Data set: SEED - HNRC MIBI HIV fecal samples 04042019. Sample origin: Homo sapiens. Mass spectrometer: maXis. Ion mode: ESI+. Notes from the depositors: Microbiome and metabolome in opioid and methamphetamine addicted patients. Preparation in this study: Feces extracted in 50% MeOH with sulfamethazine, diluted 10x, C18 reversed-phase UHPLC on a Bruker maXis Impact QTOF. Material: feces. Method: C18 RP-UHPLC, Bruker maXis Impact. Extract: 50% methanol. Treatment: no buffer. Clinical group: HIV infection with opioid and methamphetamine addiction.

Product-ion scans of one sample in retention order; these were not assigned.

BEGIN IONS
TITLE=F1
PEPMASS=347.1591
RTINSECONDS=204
347.159 999
204.065 713
205.066 69
277.088 65
265.086 64
220.029 63
329.113 61
91.055 61
84.084 59
165.076 58
200.134 57
146.060 55
317.030 55
227.090 53
123.046 47
148.075 47
253.089 46
247.078 43
147.047 41
205.047 40
268.110 40
END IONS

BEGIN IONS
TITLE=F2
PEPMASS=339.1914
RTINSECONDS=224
164.072 999
168.083 749
136.078 358
169.088 198
144.103 175
165.075 100
182.082 74
86.097 63
126.094 62
162.074 59
145.101 55
185.110 53
174.081 52
177.093 52
192.049 52
128.072 51
227.051 51
END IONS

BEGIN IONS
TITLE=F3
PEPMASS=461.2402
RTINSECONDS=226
180.103 999
181.106 145
157.061 136
207.116 81
166.087 76
126.093 72
235.109 70
306.188 70
120.086 57
189.025 51
138.092 50
108.081 46
86.097 46
121.067 46
458.282 45
83.088 45
187.114 42
235.152 41
275.144 41
175.120 37
333.118 36
199.112 35
END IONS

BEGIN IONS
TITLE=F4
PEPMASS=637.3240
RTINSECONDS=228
344.175 999
637.323 440
343.167 355
345.178 232
469.258 196
512.240 137
470.262 70
513.243 44
346.180 25
468.250 24
271.147 21
END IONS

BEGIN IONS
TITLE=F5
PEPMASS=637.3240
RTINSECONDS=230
344.175 999
343.167 379
637.323 333
345.178 204
469.258 144
512.241 110
470.261 50
513.244 46
346.182 27
271.147 22
END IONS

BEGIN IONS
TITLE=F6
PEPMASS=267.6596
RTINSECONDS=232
168.083 999
169.090 570
144.104 186
167.075 79
197.108 76
170.096 65
165.056 52
129.071 41
101.099 32
103.055 27
105.075 26
156.081 25
128.062 25
117.070 24
120.084 24
112.077 22
END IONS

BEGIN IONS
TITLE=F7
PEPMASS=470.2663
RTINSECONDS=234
345.183 999
470.266 467
344.174 199
156.078 180
166.088 164
346.186 164
110.073 123
468.307 115
180.103 74
126.091 52
303.171 37
285.162 36
271.148 34
343.164 33
468.251 32
286.165 29
108.083 25
178.086 24
157.080 23
194.081 23
347.189 21
END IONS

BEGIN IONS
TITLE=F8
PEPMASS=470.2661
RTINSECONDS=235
345.182 999
470.266 536
346.187 229
166.088 90
344.175 66
126.094 44
285.163 41
180.104 38
347.190 32
156.078 29
303.172 28
272.154 27
83.087 22
END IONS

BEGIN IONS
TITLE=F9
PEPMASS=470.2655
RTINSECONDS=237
345.183 999
470.266 524
346.185 230
166.088 107
344.175 84
126.094 84
180.103 60
285.164 51
468.305 46
272.155 40
303.171 35
168.083 34
347.188 34
83.087 30
110.073 27
156.077 26
286.167 26
END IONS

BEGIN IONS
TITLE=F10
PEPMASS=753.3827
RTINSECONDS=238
168.083 999
566.296 619
383.185 264
367.189 243
753.376 242
567.303 228
169.086 179
184.078 163
735.370 114
144.103 100
568.306 92
384.185 88
180.104 86
360.175 85
395.210 83
181.104 71
399.223 67
582.289 55
196.098 53
385.188 49
751.273 48
550.257 44
751.363 43
322.194 40
172.100 39
185.080 39
334.136 39
167.077 39
375.172 39
328.133 38
136.077 38
170.101 38
211.107 37
156.075 35
548.279 35
553.303 35
END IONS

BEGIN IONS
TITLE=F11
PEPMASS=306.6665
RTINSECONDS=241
250.162 999
154.033 921
98.007 511
263.083 499
138.039 470
126.038 360
107.051 315
91.056 308
155.032 250
120.082 249
117.071 223
266.155 217
251.163 190
185.080 149
129.072 124
268.172 106
172.046 101
264.084 86
206.086 81
146.097 79
169.081 77
203.085 75
180.102 74
229.064 70
130.073 69
211.053 60
115.055 56
156.033 53
127.042 51
118.071 49
105.069 46
103.057 40
70.997 39
143.084 39
291.077 37
128.063 36
END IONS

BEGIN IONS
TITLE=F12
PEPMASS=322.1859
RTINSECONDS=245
168.083 999
169.087 175
167.075 111
86.098 45
144.101 36
170.094 30
156.082 27
END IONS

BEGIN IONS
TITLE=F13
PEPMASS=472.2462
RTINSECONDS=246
180.104 999
347.160 115
303.173 107
181.109 99
211.068 63
304.172 59
168.102 50
126.091 48
123.047 44
166.086 44
168.071 41
291.170 40
86.098 39
233.179 39
470.312 39
81.033 39
150.091 39
348.166 37
141.077 36
469.320 36
246.081 35
257.084 35
124.076 34
250.161 34
120.083 33
253.087 33
END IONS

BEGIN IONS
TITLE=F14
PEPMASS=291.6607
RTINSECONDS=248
138.039 999
250.161 641
181.044 267
91.056 146
120.082 140
117.071 131
251.163 111
129.071 92
139.042 92
105.071 68
182.047 37
140.035 35
159.102 35
72.081 32
131.088 30
160.114 29
199.055 27
268.170 25
155.066 25
70.997 25
146.098 25
156.048 24
98.008 23
155.087 23
158.099 21
END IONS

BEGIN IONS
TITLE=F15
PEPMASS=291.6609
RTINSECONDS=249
138.039 999
250.160 570
181.045 277
117.074 248
120.081 194
251.166 191
91.057 162
129.071 143
146.098 111
108.080 95
149.098 83
131.085 79
139.042 75
105.072 73
130.074 61
160.116 61
159.082 60
150.092 54
END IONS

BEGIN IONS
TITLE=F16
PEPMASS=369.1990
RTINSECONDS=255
184.077 999
130.088 353
144.105 198
367.210 167
168.083 126
367.235 126
131.089 107
185.080 106
98.061 74
146.099 60
169.082 58
186.091 54
91.056 52
145.106 46
342.069 46
142.087 44
144.083 44
119.086 38
END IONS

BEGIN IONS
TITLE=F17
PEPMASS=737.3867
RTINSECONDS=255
184.078 999
367.237 634
550.302 511
168.082 230
737.387 202
551.305 169
351.194 159
335.200 152
185.081 146
180.104 91
368.235 89
144.103 75
336.196 65
352.197 65
164.110 63
196.148 61
169.088 60
717.363 59
367.197 54
457.201 53
566.293 52
552.316 51
536.318 50
369.243 50
379.217 42
457.270 41
383.227 41
554.318 40
146.097 39
718.361 35
287.144 33
735.394 32
120.083 32
720.381 32
160.097 31
186.093 31
END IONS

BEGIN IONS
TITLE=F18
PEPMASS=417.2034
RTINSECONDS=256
292.118 999
232.098 310
180.103 242
293.125 158
414.339 122
168.101 98
295.148 94
181.105 71
218.081 71
176.109 70
233.104 65
274.107 61
136.113 52
261.123 51
415.342 49
120.081 48
83.088 45
204.105 45
417.200 44
129.073 40
147.083 40
220.095 39
219.083 38
294.124 38
401.186 38
222.024 37
178.087 37
END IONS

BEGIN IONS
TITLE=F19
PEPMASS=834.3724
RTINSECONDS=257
180.103 999
530.197 201
181.107 147
305.188 115
531.200 47
END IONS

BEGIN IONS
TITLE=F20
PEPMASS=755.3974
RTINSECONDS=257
168.082 999
755.398 346
169.087 161
584.311 71
385.200 52
566.300 45
180.103 41
144.103 39
323.095 37
167.074 31
371.210 29
430.236 26
737.378 25
367.190 24
170.093 23
535.314 20
END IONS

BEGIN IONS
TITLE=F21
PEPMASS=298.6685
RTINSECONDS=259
250.161 999
138.039 864
156.049 407
117.072 187
120.082 185
251.163 174
91.056 169
195.060 160
98.007 155
169.081 136
155.030 110
129.071 109
187.093 91
105.072 81
268.172 77
213.071 64
276.140 57
146.099 53
139.041 51
70.996 42
158.097 39
140.053 37
159.106 33
140.033 30
155.087 29
266.132 29
157.051 28
285.198 24
131.088 22
103.055 20
92.060 20
END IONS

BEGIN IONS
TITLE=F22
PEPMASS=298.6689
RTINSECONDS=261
138.039 999
250.161 781
98.008 269
117.071 216
91.056 186
120.083 156
251.164 145
169.081 135
195.060 130
155.029 114
156.050 102
129.071 98
268.172 79
139.042 74
105.071 72
70.996 58
140.035 48
146.098 42
140.054 36
187.091 33
115.056 28
159.106 27
131.087 27
266.134 26
158.099 24
72.082 24
155.088 23
118.075 22
121.086 21
103.056 20
END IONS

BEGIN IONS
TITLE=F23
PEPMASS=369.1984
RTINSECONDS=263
168.083 999
144.104 429
169.087 175
167.075 59
112.077 46
145.107 34
170.095 23
END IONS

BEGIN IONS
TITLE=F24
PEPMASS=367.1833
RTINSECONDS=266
168.082 999
184.078 524
144.104 269
130.088 218
169.087 190
162.056 128
287.110 65
185.087 49
170.100 46
363.153 44
145.104 42
157.100 41
167.076 38
112.078 38
157.055 35
133.105 35
163.057 35
295.170 33
285.127 32
95.085 31
END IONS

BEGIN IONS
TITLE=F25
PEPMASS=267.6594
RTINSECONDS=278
168.082 999
169.089 514
167.074 138
197.109 126
144.103 110
227.124 104
251.099 89
91.056 66
181.057 66
185.111 48
69.072 45
97.993 44
195.070 43
156.035 41
183.097 41
156.084 41
186.046 41
211.127 41
184.031 40
170.091 39
138.022 36
253.047 36
107.091 35
129.072 34
196.073 34
85.049 32
105.071 31
END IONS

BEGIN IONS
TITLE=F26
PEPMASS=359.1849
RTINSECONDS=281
168.082 999
144.103 329
184.077 232
169.087 122
130.088 112
185.083 50
167.075 45
112.077 32
164.081 24
156.087 21
END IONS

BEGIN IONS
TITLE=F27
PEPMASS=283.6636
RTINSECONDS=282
140.054 999
250.162 417
91.056 224
183.060 218
117.072 174
120.083 128
251.165 78
141.056 77
105.072 72
129.071 67
138.039 57
70.997 38
72.081 32
142.051 31
131.086 30
92.061 28
184.066 27
157.079 26
146.098 25
155.088 24
118.074 21
160.110 21
END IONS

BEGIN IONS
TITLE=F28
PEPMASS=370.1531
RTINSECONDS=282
250.161 999
98.007 985
154.034 609
268.172 274
215.050 236
120.083 180
251.162 168
117.071 163
126.039 155
197.040 134
285.198 115
155.037 114
99.012 73
172.045 72
366.255 71
266.153 65
91.055 55
245.133 53
269.172 46
129.071 43
146.095 42
168.082 41
72.083 37
233.137 34
116.018 34
115.057 33
145.102 32
247.184 31
150.097 31
131.087 29
140.054 29
98.062 28
138.040 28
105.070 28
167.117 28
158.099 28
END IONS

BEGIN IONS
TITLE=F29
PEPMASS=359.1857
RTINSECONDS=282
168.082 999
144.104 203
169.087 193
130.088 115
184.076 83
167.073 66
170.097 43
185.082 32
112.077 29
156.082 26
200.119 23
117.072 21
146.096 21
END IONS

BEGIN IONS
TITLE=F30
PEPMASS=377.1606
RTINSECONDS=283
98.008 999
155.029 599
266.155 258
138.039 205
187.092 185
284.145 152
156.049 152
213.071 150
107.051 136
169.080 131
195.061 90
204.048 76
99.010 71
267.160 69
117.072 67
120.083 65
160.114 49
140.054 44
363.155 44
301.194 43
70.996 39
143.086 38
116.018 34
100.003 34
157.026 27
285.168 23
188.096 23
END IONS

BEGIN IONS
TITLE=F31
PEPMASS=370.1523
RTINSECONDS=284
98.007 999
250.159 780
154.035 489
268.170 364
215.050 285
251.162 232
197.041 157
120.085 147
131.088 127
117.070 116
189.069 96
155.033 90
126.038 77
155.089 64
91.055 64
146.096 64
269.176 60
168.086 56
172.046 54
105.072 52
285.195 50
72.081 50
169.085 49
150.095 48
157.098 47
133.064 44
115.055 42
END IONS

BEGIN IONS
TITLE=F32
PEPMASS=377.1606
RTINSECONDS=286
98.007 999
155.029 571
344.259 427
361.287 344
138.038 230
266.155 218
273.187 197
163.076 196
213.071 180
175.077 177
156.049 175
147.082 163
187.091 140
175.111 125
245.193 119
284.146 113
107.051 110
290.212 107
227.181 90
157.103 88
363.147 87
169.081 87
151.077 84
120.089 82
159.118 78
185.098 76
189.130 76
99.011 75
143.086 75
133.104 71
267.158 69
119.089 67
255.177 67
168.106 65
203.108 65
91.055 64
END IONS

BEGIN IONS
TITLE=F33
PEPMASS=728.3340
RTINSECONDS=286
284.145 999
213.071 524
187.092 504
417.202 447
168.082 442
312.139 420
300.140 318
155.029 316
266.133 234
250.159 218
229.067 197
169.083 183
617.329 171
294.132 165
313.146 145
203.086 140
285.149 131
320.130 107
328.135 98
669.348 97
138.040 93
375.207 91
195.062 86
418.207 84
166.090 81
98.007 78
410.217 75
233.136 74
276.141 73
156.046 72
251.161 70
317.114 63
295.133 63
594.313 62
321.128 61
286.147 61
END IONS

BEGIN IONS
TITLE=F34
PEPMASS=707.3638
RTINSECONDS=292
707.364 999
168.083 486
582.281 311
457.199 145
290.106 120
439.188 108
583.286 108
534.308 97
564.273 94
595.349 76
169.087 62
397.179 52
522.258 51
689.357 50
470.268 42
546.262 39
535.311 33
458.202 31
440.191 31
421.178 30
580.267 28
504.251 27
379.166 26
126.093 26
565.275 24
344.179 23
536.248 21
167.074 20
456.196 18
690.359 18
596.353 18
335.199 18
455.186 17
584.293 17
343.170 17
363.216 17
END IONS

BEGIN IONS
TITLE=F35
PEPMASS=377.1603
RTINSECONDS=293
98.007 999
155.029 449
250.161 312
172.044 297
229.066 246
203.087 163
154.034 140
300.139 108
268.172 99
117.072 71
251.163 69
99.010 66
120.082 55
185.076 50
100.003 46
91.056 41
156.033 33
173.048 33
230.069 28
129.072 27
126.039 27
70.997 24
285.198 23
116.018 23
211.057 22
END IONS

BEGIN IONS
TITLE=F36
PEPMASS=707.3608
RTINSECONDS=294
168.082 999
707.362 745
595.350 390
582.284 232
470.269 213
169.086 194
534.309 188
410.207 165
250.160 155
596.352 151
580.264 147
457.195 112
439.190 103
705.354 102
270.127 100
345.184 88
426.186 86
199.054 83
298.121 79
292.116 77
564.277 76
535.309 72
565.278 72
509.280 71
290.109 66
471.270 66
581.272 63
173.077 63
397.175 62
522.255 61
311.176 59
583.281 57
349.195 57
458.200 53
167.076 52
455.180 52
END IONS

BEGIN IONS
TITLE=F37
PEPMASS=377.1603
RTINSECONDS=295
98.007 999
155.029 390
250.161 302
172.044 267
229.067 215
203.086 163
154.034 158
268.171 99
300.140 98
117.071 73
99.010 66
120.082 62
251.164 61
185.076 48
100.003 40
126.039 37
156.032 35
347.160 33
91.056 30
70.995 29
129.073 28
105.071 27
285.199 26
116.018 22
169.079 21
211.056 21
END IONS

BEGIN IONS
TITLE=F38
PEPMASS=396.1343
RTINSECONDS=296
206.052 999
145.105 767
164.050 711
144.104 695
188.040 695
257.120 647
END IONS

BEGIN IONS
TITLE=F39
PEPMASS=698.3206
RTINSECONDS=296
284.145 999
213.071 579
155.029 530
387.191 482
187.091 478
312.139 430
381.185 188
285.146 181
266.133 162
169.081 135
462.241 134
199.055 119
488.217 113
388.193 110
250.162 108
313.142 105
156.048 100
270.131 98
280.115 89
168.082 86
294.130 76
138.040 73
117.071 69
298.121 66
188.093 63
195.060 61
480.252 60
494.228 53
311.174 49
222.078 49
286.146 46
399.196 44
660.280 43
233.132 42
375.211 40
129.073 39
END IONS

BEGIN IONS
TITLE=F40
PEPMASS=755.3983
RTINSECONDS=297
335.198 999
172.078 502
300.139 407
144.104 329
584.308 303
755.395 261
336.202 195
218.082 190
174.094 174
229.064 171
187.092 148
585.315 148
284.144 147
426.182 135
395.233 130
203.087 129
328.133 129
270.150 118
173.082 115
367.237 106
200.071 105
337.200 99
155.030 97
662.358 97
172.043 97
120.082 86
169.081 84
180.103 83
566.295 80
312.142 76
595.351 75
752.381 73
145.107 71
549.266 70
538.323 68
213.072 55
END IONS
